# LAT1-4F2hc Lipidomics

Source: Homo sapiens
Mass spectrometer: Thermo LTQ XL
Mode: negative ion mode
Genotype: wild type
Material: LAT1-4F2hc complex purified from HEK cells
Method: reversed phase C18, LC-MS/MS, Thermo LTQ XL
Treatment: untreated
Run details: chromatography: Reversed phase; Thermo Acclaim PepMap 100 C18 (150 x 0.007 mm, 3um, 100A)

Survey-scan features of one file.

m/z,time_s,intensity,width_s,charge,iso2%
836.624,1355,3.7e4,35,-,-
954.468,1355,3.7e4,35,-,-
839.557,1355,2.6e4,35,-,-
980.483,1355,2.3e4,44,-,-
686.579,1355,1.9e4,62,-,-
894.588,1355,1.9e4,44,-,-
906.538,1355,1.8e4,44,-,-
774.560,1355,1.3e4,35,-,-
572.477,1355,1.1e4,78,-,-
681.518,1364,4.1e4,53,1,-
820.557,1364,1.4e4,213,-,-
677.545,1364,1.1e4,150,-,-
801.494,1364,9.8e3,62,-,-
672.492,1364,8.9e3,105,-,-
707.589,1373,5.0e4,44,1,-
664.584,1373,4.3e4,35,-,-
690.598,1373,3.7e4,35,-,-
878.628,1373,2.8e4,26,-,-
936.591,1373,1.8e4,53,-,-
795.545,1373,1.2e4,347,-,-
990.414,1381,5.0e4,35,-,-
940.489,1381,3.0e4,35,-,-
877.611,1381,2.9e4,35,-,-
861.693,1381,2.1e4,44,-,-
907.613,1390,2.4e4,35,-,-
872.556,1390,1.6e4,404,1,-
862.531,1390,1.0e4,106,-,-
808.617,1399,2.2e4,62,-,-
806.577,1399,1.3e4,79,-,-
822.572,1399,1.1e4,151,-,-
826.627,1408,4.6e4,36,-,-
859.572,1408,2.2e4,36,-,-
873.672,1408,1.4e4,71,-,-
852.498,1408,1.0e4,186,-,-
768.512,1417,1.2e4,98,-,-
714.503,1417,1.1e4,247,-,-
580.644,1417,1.1e4,213,-,-
639.508,1426,5.0e4,44,1,26
693.562,1426,4.6e4,26,1,-
900.700,1426,3.9e4,35,-,-
744.623,1426,2.4e4,79,1,-
890.670,1426,2.2e4,44,-,-
649.537,1426,2.2e4,44,-,-
870.616,1435,4.6e4,35,1,-
1203.555,1435,1.9e4,752,-,-
698.322,1435,1.4e4,44,-,-
777.541,1435,1.1e4,161,-,-
924.541,1443,3.4e4,44,-,-
902.559,1443,3.1e4,35,-,-
866.584,1443,2.7e4,44,-,-
667.378,1443,1.2e4,44,-,-
1040.459,1443,9.8e3,35,-,-
608.733,1443,8.3e3,62,-,-
852.604,1461,4.1e4,27,-,-
434.859,1461,7.8e3,80,-,-
1301.641,1470,4.4e4,36,-,-
1303.638,1470,3.1e4,54,-,-
1138.730,1470,1.7e4,36,-,-
409.105,1470,1.2e4,319,-,-
766.511,1470,7.4e3,178,-,-
786.634,1479,4.7e4,36,-,-
776.538,1479,2.0e4,415,-,-
711.617,1479,1.9e4,62,-,-
562.584,1479,1.5e4,453,-,-
702.612,1488,5.1e4,27,-,-
788.538,1488,1.4e4,90,-,-
594.375,1488,1.2e4,36,-,-
605.156,1497,1.7e4,673,-,-
1317.465,1497,1.2e4,517,-,-
484.785,1497,8.7e3,62,-,-
618.762,1506,8.0e3,90,-,-
1267.540,1515,3.4e4,767,-,-
548.778,1515,1.1e4,553,-,-
626.794,1515,8.0e3,181,-,-
651.552,1524,3.8e4,44,-,-
422.833,1524,1.4e4,160,-,-
532.714,1524,1.3e4,544,-,-
512.658,1524,1.2e4,169,-,-
794.415,1524,1.1e4,99,-,-
598.704,1524,9.6e3,339,-,-
568.835,1524,9.0e3,89,-,-
564.581,1533,8.1e3,161,-,-
406.769,1533,8.1e3,577,-,-
456.696,1533,6.6e3,162,-,-
710.617,1542,2.3e4,54,-,-
480.791,1542,1.3e4,466,-,-
558.589,1542,1.1e4,453,-,-
1187.959,1542,8.6e3,54,-,-
808.606,1550,3.9e4,36,-,-
970.740,1550,1.6e4,36,-,-
608.733,1550,1.1e4,135,-,-
944.724,1559,4.1e4,36,-,-
1165.756,1559,2.5e4,45,-,-
1271.711,1569,3.5e4,36,-,-
792.611,1578,2.9e4,37,-,-
412.804,1578,1.2e4,317,-,-
801.208,1578,1.0e4,117,-,-
416.798,1578,7.6e3,423,-,-
470.762,1587,1.5e4,357,-,-
1268.542,1596,2.1e4,657,-,-
1187.977,1596,9.1e3,64,-,-
498.634,1596,8.9e3,204,-,-
1009.740,1605,2.5e4,36,-,-
560.803,1605,1.2e4,525,-,-
806.575,1605,1.0e4,36,-,-
833.605,1605,8.9e3,70,-,-
588.526,1614,2.0e4,46,-,-
454.699,1614,1.3e4,603,-,-
538.749,1614,1.0e4,403,-,-
1279.576,1614,9.7e3,229,-,-
442.891,1614,7.5e3,82,-,-
450.704,1614,7.3e3,184,-,-
1261.514,1623,1.3e4,91,-,-
1188.029,1623,1.1e4,45,-,-
434.858,1623,8.0e3,359,-,-
466.724,1623,7.2e3,97,-,-
540.746,1632,1.6e4,283,-,-
506.622,1632,1.0e4,233,-,-
452.702,1641,1.5e4,308,-,-
1346.558,1641,1.4e4,432,-,-
820.556,1641,9.8e3,88,-,-
1232.566,1650,2.0e4,705,-,-
777.541,1656,1.2e4,176,-,-
442.478,1656,6.2e3,84,-,-
1335.526,1665,1.5e4,910,-,-
530.718,1665,1.5e4,308,-,-
442.487,1665,6.0e3,148,-,-
998.770,1674,3.5e4,57,1,-
1231.562,1674,3.2e4,709,-,-
988.744,1674,1.4e4,42,-,-
558.806,1674,1.1e4,339,-,-
1315.466,1674,1.1e4,51,-,-
442.890,1674,1.0e4,249,-,-
712.632,1683,2.2e4,33,-,-
972.756,1683,1.4e4,42,-,-
588.674,1683,1.2e4,106,-,-
670.621,1692,4.9e4,33,-,-
479.479,1692,3.5e4,33,-,-
512.657,1707,1.2e4,213,-,-
608.733,1707,9.4e3,286,-,-
590.672,1707,9.3e3,222,-,-
1011.755,1716,4.6e4,43,1,-
492.817,1716,1.3e4,647,-,-
500.848,1716,1.2e4,601,-,-
626.794,1716,7.6e3,144,-,-
1233.569,1726,8.2e3,83,-,-
729.558,1726,7.1e3,37,-,-
885.478,1744,2.3e4,604,-,-
1269.541,1753,1.4e4,419,-,-
456.696,1753,6.4e3,144,-,-
1278.571,1762,2.1e4,540,-,-
460.733,1762,1.3e4,367,-,-
619.410,1771,2.0e4,37,-,-
542.743,1771,1.0e4,331,-,-
1239.829,1781,3.3e4,37,1,-
1261.808,1781,2.1e4,37,-,-
1315.468,1781,1.2e4,180,-,-
588.665,1781,1.1e4,46,-,-
1325.496,1781,1.1e4,329,-,-
1260.511,1790,2.0e4,1007,-,-
484.785,1808,1.0e4,144,-,-
744.547,1808,9.2e3,75,-,-
1188.021,1808,8.8e3,55,-,-
1339.855,1818,2.4e4,47,-,-
1016.774,1818,2.0e4,57,1,-
832.599,1818,1.3e4,66,-,-
568.835,1827,8.6e3,112,-,-
1423.830,1836,3.2e4,47,1,63
1277.568,1855,2.6e4,571,-,-
1039.786,1874,2.3e4,37,1,-
1345.555,1874,1.7e4,673,-,-
1369.905,1883,2.8e4,53,1,-
684.450,1883,1.5e4,53,2,-
1391.888,1883,1.5e4,46,-,-
588.180,1883,9.4e3,37,-,-
550.774,1893,1.3e4,620,-,-
558.807,1911,9.9e3,78,-,-
442.455,1911,6.1e3,41,-,-
562.582,1918,1.5e4,59,-,-
598.704,1918,9.5e3,81,-,-
498.634,1919,8.6e3,31,-,-
1336.533,1923,9.7e3,78,-,-
776.537,1923,9.6e3,23,-,-
450.705,1923,5.2e3,50,-,-
432.862,1924,1.1e4,639,-,-
542.743,1924,9.7e3,78,-,-
424.830,1927,1.0e4,173,-,-
460.733,1927,1.0e4,164,-,-
538.749,1927,8.5e3,59,-,-
502.845,1933,9.9e3,356,-,-
402.775,1933,9.9e3,611,-,-
677.545,1942,4.0e4,57,1,22
687.573,1942,2.7e4,28,-,-
1317.466,1952,1.6e4,145,-,-
1346.561,1952,1.3e4,71,-,-
1484.807,1961,2.2e4,38,-,-
1627.736,1971,4.4e4,38,1,-
1519.850,1971,3.8e4,38,-,-
1530.881,1971,2.9e4,38,-,-
1625.737,1980,3.0e4,48,1,-
